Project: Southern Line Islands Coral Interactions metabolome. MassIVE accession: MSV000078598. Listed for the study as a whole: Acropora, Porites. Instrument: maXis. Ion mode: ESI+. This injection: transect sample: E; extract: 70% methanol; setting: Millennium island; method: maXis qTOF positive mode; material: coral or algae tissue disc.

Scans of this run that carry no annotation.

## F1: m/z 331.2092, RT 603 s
* 113.0627,12
* 123.0780,13
* 130.1590,11
* 132.0734,3
* 140.9603,3
* 147.0408,11
* 156.0815,11
* 162.0581,9
* 241.2681,9
* 257.9060,11
* 259.1317,11
* 263.7627,8
* 273.1511,9
* 276.0634,5
* 285.1250,12
* 288.3200,8
* 289.1147,11
* 311.1411,10
* 329.1666,11
* 329.1978,9
* 329.3002,8
* 331.2093,100

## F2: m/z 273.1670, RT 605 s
* 95.0872,49
* 99.0420,28
* 117.0285,31
* 121.0895,33
* 121.1092,24
* 135.0146,29
* 136.0828,19
* 149.1207,36
* 152.0737,24
* 160.1099,32
* 188.1094,27
* 193.1547,31
* 203.0285,22
* 226.1677,25
* 231.1184,27
* 241.2393,32
* 273.1653,100

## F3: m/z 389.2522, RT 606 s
* 121.0589,5
* 123.0753,6
* 141.0496,6
* 149.0357,7
* 161.0633,5
* 165.0867,5
* 179.1529,5
* 180.0812,5
* 180.1053,5
* 181.0815,7
* 184.8885,4
* 193.0837,6
* 201.1470,4
* 205.0841,7
* 207.0613,6
* 213.1078,5
* 241.1435,4
* 255.1921,4
* 261.1789,5
* 262.1769,5
* 263.1640,5
* 277.1303,5
* 277.1879,8
* 289.1035,5
* 289.1423,4
* 290.1535,4
* 313.2041,5
* 315.1798,4
* 329.2006,7
* 332.1766,4
* 333.1991,4
* 335.2927,7
* 346.1709,6
* 387.2387,10
* 387.2875,4
* 389.2502,100

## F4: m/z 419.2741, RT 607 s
* 132.9871,14
* 141.0827,14
* 148.0533,17
* 172.1095,15
* 191.1049,14
* 191.1435,13
* 193.0524,16
* 193.0801,15
* 205.0300,14
* 207.0979,13
* 207.1422,18
* 215.1291,15
* 216.9135,13
* 226.9497,14
* 262.1609,13
* 273.1271,14
* 289.0934,13
* 291.1600,14
* 293.1243,22
* 317.2043,13
* 330.2062,14
* 343.0747,14
* 347.1493,14
* 347.1864,13
* 357.3094,14
* 358.7782,15
* 359.0007,13
* 359.1835,28
* 360.7338,14
* 361.1631,25
* 361.4032,14
* 366.1483,14
* 371.2513,13
* 391.7869,17
* 417.2621,50
* 419.2713,100

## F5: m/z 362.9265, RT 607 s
* 90.9811,20
* 122.1057,16
* 153.0497,18
* 158.9644,36
* 192.0885,19
* 193.0835,15
* 193.1520,18
* 208.1482,16
* 217.1188,15
* 219.0999,18
* 221.0724,16
* 226.9505,32
* 240.1062,15
* 247.0984,17
* 249.1703,18
* 251.1241,33
* 257.1258,16
* 260.1313,15
* 263.1576,16
* 263.1931,17
* 271.1636,14
* 275.1573,15
* 277.1350,16
* 277.1847,24
* 290.2146,16
* 293.1368,20
* 306.1467,15
* 345.2051,19
* 349.3533,20
* 360.1783,15
* 360.2139,18
* 360.2628,20
* 360.3660,20
* 361.1005,14
* 361.2209,70
* 361.2651,100

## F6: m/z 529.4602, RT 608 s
* 111.1025,2
* 123.0465,2
* 123.0796,2
* 125.0927,2
* 133.9596,2
* 135.0768,2
* 165.0890,3
* 193.0782,3
* 197.0773,2
* 206.1913,2
* 265.1439,2
* 279.1594,2
* 298.2817,2
* 301.1486,3
* 312.3285,3
* 322.3361,2
* 334.2798,2
* 335.2194,2
* 337.3875,3
* 344.7315,2
* 356.3765,2
* 365.0898,2
* 429.3225,2
* 431.3769,3
* 459.4264,4
* 461.3366,4
* 471.3935,3
* 471.4363,2
* 472.3875,2
* 473.4003,4
* 526.8477,3
* 527.2925,2
* 527.3414,3
* 527.4399,14
* 527.8452,2
* 529.4558,100

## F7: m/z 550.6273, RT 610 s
* 125.1307,8
* 139.1132,8
* 142.9454,11
* 153.0521,8
* 181.0753,8
* 192.0912,9
* 207.1845,9
* 210.1141,9
* 226.2486,8
* 249.1899,8
* 263.1263,19
* 266.2793,12
* 270.2826,12
* 275.1273,8
* 277.1747,11
* 279.1232,9
* 283.1847,9
* 289.1407,8
* 294.8306,9
* 322.3365,8
* 399.8848,9
* 410.2557,10
* 431.2966,8
* 448.4062,9
* 449.3803,9
* 467.3102,8
* 495.5804,10
* 503.4807,9
* 513.4351,9
* 513.8411,11
* 547.4140,8
* 547.4659,11
* 548.3187,11
* 548.4578,11
* 548.6053,8
* 550.6266,100

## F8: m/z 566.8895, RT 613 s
* 68.0362,11
* 124.1180,15
* 125.1311,13
* 158.9624,31
* 161.0159,12
* 166.0913,13
* 176.1083,20
* 191.1882,12
* 226.9499,100
* 230.9892,12
* 239.1211,11
* 240.2650,14
* 257.2639,11
* 268.2978,19
* 271.1121,11
* 277.1856,13
* 284.2888,14
* 349.0927,11
* 363.2229,13
* 387.7292,15
* 389.3362,12
* 397.2954,12
* 409.3264,12
* 426.2823,12
* 520.5842,55
* 521.5851,22
* 532.4891,12
* 550.4632,12
* 563.3771,35
* 564.3813,37
* 564.4838,13
* 564.6078,14
* 564.8406,11
* 565.0104,13
* 565.3196,21
* 565.3817,13

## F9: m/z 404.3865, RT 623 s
* 121.0619,19
* 125.1382,29
* 133.1028,19
* 137.0490,26
* 149.0975,26
* 153.0458,25
* 177.1617,25
* 179.0716,27
* 184.9764,23
* 203.0696,21
* 221.1449,26
* 227.8426,24
* 242.0052,22
* 249.2356,28
* 255.1557,19
* 260.1235,23
* 261.1131,19
* 263.0916,22
* 265.1761,19
* 277.1425,21
* 279.1949,28
* 280.3502,19
* 307.1247,29
* 313.1887,22
* 315.2244,21
* 331.1169,21
* 331.2115,20
* 333.1700,21
* 335.1492,25
* 345.1705,23
* 345.2185,43
* 347.2204,19
* 363.1748,28
* 394.7617,23
* 400.4370,21
* 402.4073,100

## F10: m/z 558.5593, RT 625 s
* 157.0869,17
* 158.9734,21
* 159.1090,20
* 172.1287,20
* 183.0957,17
* 189.0522,17
* 223.0961,17
* 226.9521,39
* 237.1084,19
* 260.1215,17
* 269.1743,17
* 278.1462,18
* 290.3364,21
* 308.9003,19
* 345.1974,18
* 347.1823,19
* 417.3650,19
* 441.3949,20
* 445.3301,20
* 472.4295,20
* 475.3860,19
* 489.2753,21
* 499.3128,17
* 499.4563,18
* 500.4346,21
* 513.2903,17
* 517.3929,20
* 544.5322,18
* 555.4716,48
* 556.3389,24
* 556.4041,25
* 556.4799,23
* 558.5577,100

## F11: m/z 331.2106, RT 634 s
* 67.0588,1
* 109.1002,6
* 120.9957,8
* 123.0448,9
* 125.0955,6
* 132.0752,8
* 132.0916,10
* 138.1013,9
* 162.0935,11
* 173.0891,10
* 177.1504,8
* 184.0861,3
* 189.0967,10
* 225.1130,7
* 231.1312,6
* 240.2642,3
* 243.0623,7
* 249.2001,7
* 273.1673,7
* 274.1452,6
* 301.1360,9
* 329.1338,6
* 329.1820,15
* 331.2091,100

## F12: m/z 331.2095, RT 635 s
* 93.0683,5
* 119.0813,7
* 184.1134,5
* 186.1309,8
* 191.0700,6
* 205.0793,7
* 214.1508,5
* 215.1212,6
* 216.1646,7
* 234.1156,7
* 240.2676,6
* 245.1264,5
* 271.0894,3
* 273.1118,21
* 284.2957,7
* 287.2262,8
* 325.3107,5
* 329.1855,9
* 329.2498,4
* 331.2073,100

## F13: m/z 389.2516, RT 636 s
* 109.0234,5
* 110.0086,5
* 122.0930,6
* 123.0427,4
* 130.1590,4
* 136.1229,5
* 142.1610,4
* 150.0220,5
* 183.0778,5
* 184.8866,5
* 203.1019,7
* 216.1061,6
* 234.1887,4
* 237.1188,4
* 239.8390,4
* 241.1260,4
* 243.1236,5
* 251.0955,5
* 251.1207,4
* 258.2707,5
* 263.1361,4
* 277.1660,4
* 279.1544,5
* 283.2898,5
* 287.1419,4
* 291.1716,7
* 307.1902,4
* 309.1748,4
* 313.1914,4
* 316.7272,4
* 331.1812,5
* 342.1809,6
* 345.2061,4
* 387.2058,6
* 387.2372,16
* 389.2501,100

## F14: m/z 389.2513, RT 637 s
* 119.0899,5
* 123.0890,4
* 137.0602,4
* 149.0229,5
* 153.0847,5
* 161.0664,4
* 165.0873,4
* 166.0913,4
* 170.9616,4
* 181.0822,5
* 217.1342,4
* 235.0910,4
* 235.1276,4
* 237.1370,4
* 238.1557,5
* 245.1137,5
* 275.1283,4
* 280.1660,4
* 282.3089,4
* 283.1824,5
* 287.1475,7
* 294.2236,4
* 299.1569,4
* 317.2125,4
* 321.1342,4
* 329.1629,5
* 331.1509,5
* 331.1876,9
* 333.2125,4
* 343.9427,5
* 348.8102,4
* 356.0326,4
* 361.2644,4
* 387.2326,10
* 387.2893,9
* 389.2521,100

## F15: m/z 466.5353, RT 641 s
* 107.0868,5
* 120.0867,7
* 123.0493,7
* 137.0951,5
* 137.1324,7
* 165.0892,6
* 167.0648,5
* 179.1048,6
* 179.1438,5
* 192.1801,6
* 207.1020,6
* 215.1268,6
* 226.2522,5
* 229.0450,5
* 231.1040,6
* 237.1798,6
* 241.1079,6
* 242.2861,6
* 290.1815,6
* 321.1272,6
* 339.1130,8
* 345.1359,7
* 350.2761,6
* 364.2666,6
* 395.3536,5
* 400.0731,6
* 401.3121,5
* 404.2521,5
* 407.2450,7
* 425.7439,6
* 434.2542,8
* 450.3018,6
* 463.3030,10
* 463.3916,5
* 464.3034,12
* 466.5331,100

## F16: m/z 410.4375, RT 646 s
* 97.1029,13
* 109.0982,13
* 111.0422,12
* 121.0966,12
* 139.1067,12
* 148.0054,15
* 158.1552,100
* 159.1508,16
* 164.0889,12
* 167.1395,12
* 172.1700,13
* 184.1750,22
* 198.1863,13
* 205.0835,14
* 223.0931,13
* 225.1222,13
* 235.1337,18
* 236.1372,12
* 257.1490,12
* 264.2672,13
* 268.3011,15
* 269.0580,12
* 280.1594,13
* 280.2949,12
* 284.2955,15
* 293.1356,14
* 309.2411,16
* 325.1741,12
* 332.1924,12
* 336.8922,12
* 368.3914,29
* 369.3826,16
* 392.2416,12
* 393.4250,12
* 408.4177,33
* 410.4351,73

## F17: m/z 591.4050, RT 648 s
* 95.0850,19
* 110.0308,17
* 111.0793,16
* 123.0378,18
* 139.0800,16
* 149.1374,19
* 153.1503,18
* 177.1203,19
* 205.1535,16
* 219.1966,17
* 261.1525,16
* 264.1685,18
* 265.1758,39
* 281.1756,17
* 284.1968,27
* 308.1622,20
* 315.2356,18
* 321.2397,16
* 343.3467,16
* 347.2263,17
* 363.1487,17
* 371.2686,16
* 377.2735,18
* 393.2252,25
* 417.3100,22
* 501.4656,16
* 521.3087,19
* 529.4214,64
* 530.4243,34
* 571.3839,16
* 587.9639,16
* 588.3887,20
* 588.4387,42
* 588.4965,18
* 589.3625,29
* 589.4441,100

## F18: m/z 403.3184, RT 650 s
* 122.0326,16
* 150.1036,26
* 192.1014,15
* 203.1014,17
* 207.0948,21
* 208.1415,23
* 209.1161,17
* 235.0433,19
* 247.1570,9
* 249.1008,22
* 255.1623,21
* 273.0502,16
* 280.1904,23
* 297.1715,5
* 308.1825,21
* 308.2384,28
* 313.2133,19
* 315.1713,20
* 319.2266,13
* 329.1964,22
* 331.2191,20
* 332.2005,9
* 332.4037,12
* 342.7119,9
* 343.1985,16
* 343.2980,23
* 345.1814,16
* 346.3138,24
* 347.2441,17
* 349.9197,6
* 357.2325,12
* 375.2361,30
* 393.8561,25
* 401.2458,21
* 401.3016,14
* 403.3144,100

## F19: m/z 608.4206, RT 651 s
* 109.0542,27
* 109.1020,26
* 147.0670,26
* 165.0485,24
* 177.0785,23
* 191.1794,23
* 193.1992,26
* 194.1964,24
* 233.1717,24
* 241.2488,26
* 249.2153,26
* 267.1605,31
* 268.3068,26
* 279.1467,26
* 282.3175,100
* 283.3170,35
* 286.3118,31
* 295.8056,31
* 305.1622,23
* 307.2275,26
* 326.2975,23
* 348.2853,24
* 419.3320,23
* 467.2676,23
* 485.3589,23
* 490.4587,23
* 492.5388,29
* 506.5605,24
* 538.5880,24
* 539.2836,23
* 541.4536,24
* 605.3796,42
* 605.4272,42
* 606.4050,52
* 606.6619,48
* 608.4183,72

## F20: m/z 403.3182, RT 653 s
* 102.0541,26
* 109.0651,23
* 123.0782,24
* 132.1056,21
* 137.0581,29
* 154.8706,22
* 165.0492,24
* 171.0660,24
* 172.1167,30
* 177.0873,26
* 190.1277,23
* 193.0423,35
* 203.0665,28
* 210.1181,25
* 219.0686,25
* 221.1149,24
* 221.1682,27
* 261.1384,22
* 273.1712,25
* 275.1214,22
* 278.1446,25
* 288.1717,23
* 313.1966,25
* 331.2125,25
* 338.1542,23
* 342.1333,23
* 342.2474,22
* 343.1879,26
* 345.2006,39
* 345.2388,37
* 347.2178,24
* 349.1826,22
* 387.2205,23
* 401.2093,25
* 401.2869,42
* 403.3214,100

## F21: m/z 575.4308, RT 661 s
* 139.0128,16
* 189.1187,14
* 193.1210,17
* 205.0820,14
* 207.0993,16
* 209.0717,14
* 233.0811,14
* 239.0995,17
* 263.2037,18
* 281.1863,15
* 284.2871,24
* 322.2519,14
* 335.2080,31
* 337.1891,14
* 363.2456,14
* 373.2408,14
* 391.1778,16
* 417.3071,14
* 463.2964,24
* 471.9572,14
* 479.3104,14
* 487.4486,15
* 492.5527,26
* 504.4163,22
* 514.3246,14
* 517.4095,18
* 530.3647,15
* 569.3548,14
* 572.5084,25
* 573.3124,19
* 573.3455,16
* 573.3917,33
* 573.4489,42
* 573.4646,53
* 573.5061,52
* 575.4252,100

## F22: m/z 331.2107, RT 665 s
* 111.0756,4
* 123.0381,9
* 123.0801,8
* 136.1134,6
* 137.0927,7
* 142.1299,7
* 148.1118,5
* 175.1533,8
* 183.0640,5
* 198.9966,5
* 199.0949,7
* 212.0144,5
* 216.8759,4
* 229.1105,6
* 271.1577,4
* 273.1124,8
* 273.1409,6
* 273.1672,6
* 274.8112,3
* 276.1690,5
* 278.1538,5
* 282.3454,7
* 296.2856,6
* 329.2056,15
* 329.2637,5
* 331.2088,100

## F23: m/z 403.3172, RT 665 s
* 121.0570,45
* 155.0659,47
* 160.1128,64
* 161.0182,44
* 163.0705,42
* 167.0621,58
* 185.1242,47
* 190.1024,48
* 227.9408,42
* 235.1365,44
* 237.0724,46
* 241.1967,46
* 255.1483,63
* 261.1506,67
* 267.0796,51
* 272.1583,53
* 273.1870,57
* 275.1476,47
* 279.1140,49
* 312.2933,51
* 313.1924,93
* 315.1806,44
* 316.1920,48
* 320.7028,53
* 330.1925,43
* 331.2088,85
* 332.2355,54
* 333.1613,100
* 333.2848,47
* 345.1505,67
* 345.1934,72
* 347.1857,51
* 347.2577,47
* 401.2368,73
* 401.3096,76
* 403.3129,64

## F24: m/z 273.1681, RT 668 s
* 109.0689,31
* 135.0820,29
* 147.0889,19
* 147.1203,51
* 157.0827,25
* 168.0669,19
* 172.1006,27
* 176.1504,30
* 190.0805,29
* 203.0631,24
* 230.2514,18
* 271.1446,8
* 273.1677,100

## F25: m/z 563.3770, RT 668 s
* 123.1176,10
* 129.0621,9
* 140.1413,9
* 158.9649,25
* 209.1550,9
* 219.0916,9
* 221.1173,13
* 223.1225,10
* 226.9495,100
* 239.1065,9
* 268.3056,16
* 270.2822,9
* 277.1654,9
* 282.3192,27
* 283.3194,9
* 284.2956,29
* 298.3078,9
* 305.1661,13
* 309.1599,9
* 319.2324,9
* 362.9253,12
* 381.3358,9
* 389.2941,15
* 433.3586,15
* 474.4290,9
* 491.7607,11
* 497.0714,9
* 511.5643,9
* 560.4498,10
* 561.3229,18
* 561.3690,19
* 561.4118,35
* 561.4458,10
* 561.4641,13
* 561.8487,11
* 563.3762,69

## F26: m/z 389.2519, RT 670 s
* 120.9873,5
* 134.1011,4
* 147.1111,4
* 161.0920,4
* 178.9875,4
* 179.1407,5
* 181.0504,4
* 191.0758,5
* 203.1091,5
* 205.0853,5
* 205.1252,4
* 217.1304,5
* 223.8522,4
* 224.2664,4
* 237.1130,5
* 249.0500,4
* 254.1613,4
* 255.1300,8
* 266.1250,4
* 275.1289,4
* 275.1606,6
* 283.1160,4
* 290.8065,5
* 301.1472,4
* 319.2306,4
* 321.1975,4
* 331.2171,5
* 333.1987,5
* 340.7543,4
* 343.2204,4
* 358.3619,5
* 359.2177,6
* 373.2437,4
* 387.1829,4
* 387.2325,11
* 389.2508,100

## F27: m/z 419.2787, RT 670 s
* 123.0473,26
* 137.1328,15
* 150.1198,15
* 158.9670,14
* 170.1536,14
* 193.0839,15
* 207.1341,17
* 219.1159,14
* 235.0854,15
* 259.2187,15
* 263.1559,16
* 263.1946,17
* 275.1520,16
* 278.1016,15
* 283.0222,16
* 289.2101,15
* 291.1495,14
* 307.1797,15
* 316.1980,15
* 335.9327,15
* 343.1799,14
* 347.2316,16
* 359.2562,20
* 361.2397,17
* 373.2737,15
* 377.1780,16
* 378.7761,14
* 399.1432,15
* 401.2774,17
* 401.3103,28
* 403.1974,15
* 416.4338,20
* 417.2472,59
* 417.3019,55
* 417.3378,27
* 419.2732,100

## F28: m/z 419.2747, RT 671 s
* 113.0586,7
* 123.0460,11
* 136.0882,9
* 137.0675,8
* 166.0890,8
* 172.1142,10
* 205.0910,8
* 207.0997,8
* 237.1375,9
* 249.1819,9
* 255.1699,12
* 263.1203,9
* 263.1655,8
* 273.1549,8
* 285.1121,8
* 299.1850,8
* 306.2703,9
* 313.1389,10
* 313.2024,7
* 319.1587,7
* 321.1387,7
* 331.2178,8
* 331.2649,7
* 333.2349,12
* 335.2071,10
* 361.2371,14
* 361.2690,9
* 363.1835,9
* 371.2395,20
* 401.2733,15
* 416.4232,13
* 416.9906,7
* 417.1799,7
* 417.2570,24
* 417.3029,26
* 419.2773,100

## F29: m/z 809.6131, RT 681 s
* 93.9366,20
* 139.1072,19
* 146.1521,20
* 149.1170,23
* 158.9697,19
* 191.0265,22
* 215.1685,19
* 217.0805,24
* 226.9510,52
* 265.1068,20
* 270.9787,19
* 293.1673,20
* 294.9420,25
* 305.7833,21
* 306.0931,21
* 312.3369,23
* 321.2355,20
* 325.1895,19
* 334.1444,26
* 362.9204,19
* 389.1506,20
* 403.3219,21
* 417.2626,24
* 443.1176,19
* 443.2277,22
* 522.5971,100
* 523.5959,57
* 524.6524,21
* 564.3649,21
* 634.8978,19
* 670.3240,24
* 677.5215,21
* 755.7798,25
* 807.5380,64
* 807.6960,23
* 809.6177,96

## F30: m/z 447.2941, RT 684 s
* 130.1558,23
* 160.1220,24
* 165.0836,28
* 181.0863,33
* 183.0791,23
* 194.1679,23
* 195.0620,29
* 201.1012,23
* 205.0351,23
* 207.1317,29
* 213.0055,23
* 221.1161,28
* 226.9529,41
* 259.0259,43
* 262.1472,25
* 275.1925,27
* 276.1476,26
* 277.1317,32
* 294.1773,24
* 306.6963,24
* 308.2913,25
* 331.1788,24
* 346.1292,23
* 357.2462,31
* 359.2523,33
* 366.3719,25
* 375.2059,29
* 385.3201,33
* 389.3067,36
* 391.2115,40
* 429.2885,28
* 444.2908,28
* 444.3636,26
* 445.2663,96
* 445.3254,100
* 445.3609,85

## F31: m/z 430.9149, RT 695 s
* 136.1277,15
* 139.1117,19
* 158.9646,100
* 160.0504,17
* 163.0736,19
* 163.1447,13
* 165.0877,19
* 171.1000,18
* 176.9846,17
* 184.8815,14
* 219.0983,19
* 221.1565,13
* 226.9497,31
* 237.1069,15
* 243.1240,14
* 249.1846,16
* 262.8299,15
* 266.1153,16
* 294.0468,14
* 303.2059,12
* 313.2448,15
* 317.1636,17
* 319.1801,16
* 329.1998,14
* 343.2556,15
* 345.1960,17
* 361.2199,13
* 361.2653,15
* 369.2801,14
* 370.2063,13
* 371.2417,16
* 373.2263,12
* 375.2902,13
* 415.3051,16
* 429.1524,16
* 429.2996,24

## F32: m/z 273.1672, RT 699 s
* 121.0655,100
* 158.9686,87
* 172.0688,93
* 172.1080,57
* 185.1186,59
* 261.7614,11

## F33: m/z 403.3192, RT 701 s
* 81.0864,22
* 98.0640,23
* 107.0865,20
* 123.0422,24
* 127.0483,21
* 128.9940,29
* 133.1157,26
* 137.0621,31
* 139.0710,22
* 177.1043,26
* 179.1050,23
* 186.1708,21
* 193.0853,26
* 205.0870,25
* 221.0842,25
* 235.1451,32
* 245.1129,25
* 262.1867,23
* 265.1017,22
* 287.1508,30
* 292.1199,21
* 313.1941,22
* 316.1948,29
* 321.1655,22
* 331.1074,23
* 331.2074,26
* 337.2234,24
* 345.1666,27
* 345.2314,21
* 349.1733,22
* 355.2319,27
* 383.2223,22
* 401.2246,32
* 401.2716,43
* 401.3019,42
* 403.3206,100

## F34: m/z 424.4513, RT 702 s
* 97.0964,27
* 103.0129,24
* 123.0429,42
* 137.1273,28
* 159.1569,27
* 163.1133,23
* 172.1676,100
* 172.1994,36
* 175.0396,23
* 175.1450,23
* 180.0813,28
* 180.1080,25
* 181.1566,24
* 195.1793,24
* 197.0664,23
* 200.2030,39
* 204.8163,27
* 207.1358,24
* 217.0836,23
* 218.0847,23
* 220.0998,25
* 239.1234,27
* 263.2448,24
* 280.1550,23
* 295.1469,23
* 298.1275,26
* 319.2067,26
* 324.3170,24
* 330.7598,24
* 344.1262,23
* 345.2495,23
* 362.1224,27
* 365.1840,23
* 422.2837,38
* 422.3327,38
* 424.4533,74

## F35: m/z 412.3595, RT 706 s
* 109.1005,15
* 119.0844,18
* 121.0655,18
* 121.1012,21
* 123.0790,30
* 125.0936,19
* 140.1488,26
* 153.0481,18
* 165.0186,18
* 187.0773,18
* 227.9956,16
* 237.1161,15
* 239.2632,18
* 240.2371,17
* 245.0706,20
* 253.1089,19
* 264.9250,23
* 266.2809,18
* 267.0154,16
* 269.3100,18
* 285.1528,18
* 286.7748,17
* 288.0402,25
* 309.1648,17
* 311.0294,19
* 324.3569,23
* 325.1568,18
* 327.1446,18
* 327.1805,16
* 347.1847,22
* 347.2125,19
* 371.1451,16
* 378.2108,18
* 391.2496,21
* 410.3750,17
* 412.3597,100

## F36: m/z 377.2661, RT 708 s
* 110.1027,16
* 111.0067,15
* 122.0976,16
* 123.0407,18
* 133.0613,16
* 151.1457,22
* 162.0609,13
* 177.0131,15
* 193.0799,18
* 195.0830,13
* 206.0726,17
* 207.1354,29
* 221.1090,13
* 233.1210,17
* 235.1433,16
* 245.0394,20
* 248.1743,16
* 249.1101,18
* 263.1396,15
* 275.0892,16
* 277.1364,18
* 287.1523,15
* 291.1392,14
* 305.2192,16
* 313.0544,18
* 317.2109,29
* 319.2155,16
* 320.1937,16
* 321.2045,16
* 335.2180,14
* 361.1963,17
* 367.0687,15
* 372.0735,14
* 375.1654,18
* 375.2484,100
* 375.3208,14

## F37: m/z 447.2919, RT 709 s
* 113.0970,5
* 122.1023,6
* 123.0422,6
* 142.0927,7
* 149.1171,7
* 150.1104,6
* 163.0765,6
* 164.0794,6
* 180.9893,6
* 191.0750,6
* 192.0790,7
* 194.0869,6
* 236.1032,7
* 237.1068,6
* 259.0384,6
* 261.1488,10
* 267.1208,5
* 277.1405,16
* 288.1591,7
* 307.1355,7
* 329.1933,6
* 333.1812,6
* 333.2287,5
* 346.2441,6
* 347.0779,6
* 349.1687,5
* 363.2056,5
* 389.2308,9
* 399.1958,6
* 417.2495,6
* 431.2890,5
* 444.4231,6
* 445.2524,14
* 445.3214,29
* 445.3546,15
* 447.2956,100

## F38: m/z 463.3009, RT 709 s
* 123.0406,15
* 137.0515,9
* 142.0619,9
* 191.1257,8
* 205.1286,8
* 205.1571,10
* 207.1011,9
* 219.0604,10
* 235.1329,15
* 238.0707,9
* 259.1713,8
* 259.2065,9
* 261.1456,8
* 264.1972,12
* 283.1636,8
* 288.1665,8
* 291.1535,17
* 291.2429,9
* 329.1102,14
* 348.2618,9
* 361.2055,10
* 375.2486,14
* 403.2281,13
* 403.2849,12
* 405.2339,8
* 406.1172,8
* 436.5157,9
* 443.2776,8
* 443.3549,15
* 461.2365,11
* 461.2817,23
* 461.2980,23
* 461.3127,19
* 461.3502,38
* 461.7715,8
* 463.3018,100

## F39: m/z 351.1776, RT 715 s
* 109.0649,36
* 109.1024,38
* 123.0471,36
* 137.0533,35
* 148.9731,42
* 150.8276,43
* 161.0892,34
* 172.1113,34
* 185.1145,20
* 193.0808,37
* 195.0689,30
* 203.1088,31
* 205.1420,39
* 207.1037,42
* 207.8792,34
* 211.0970,25
* 211.1317,37
* 223.0865,37
* 235.1335,31
* 237.1432,34
* 244.1425,30
* 251.2594,30
* 265.1384,33
* 272.2342,34
* 273.1544,42
* 275.1614,17
* 290.1388,39
* 291.1666,40
* 291.2271,39
* 293.0914,20
* 295.1770,25
* 306.1479,29
* 307.1482,27
* 331.3006,27
* 349.1226,34
* 349.1872,100

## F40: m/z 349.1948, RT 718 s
* 93.0686,38
* 111.0782,39
* 120.9546,14
* 121.0904,36
* 123.0453,41
* 123.0828,25
* 131.0055,33
* 137.0467,37
* 139.1283,16
* 158.9646,31
* 163.0686,31
* 179.0583,36
* 181.0908,36
* 193.0897,42
* 194.0922,22
* 203.1094,25
* 205.0371,25
* 207.0971,30
* 222.1168,26
* 231.1049,34
* 235.1284,32
* 235.1619,8
* 237.1163,34
* 259.1710,32
* 261.1485,44
* 265.1489,30
* 276.1602,25
* 285.1965,25
* 291.1566,31
* 293.1351,36
* 329.2073,44
* 332.1680,41
* 333.1736,28
* 347.2047,97
* 347.2523,30
* 349.1959,100
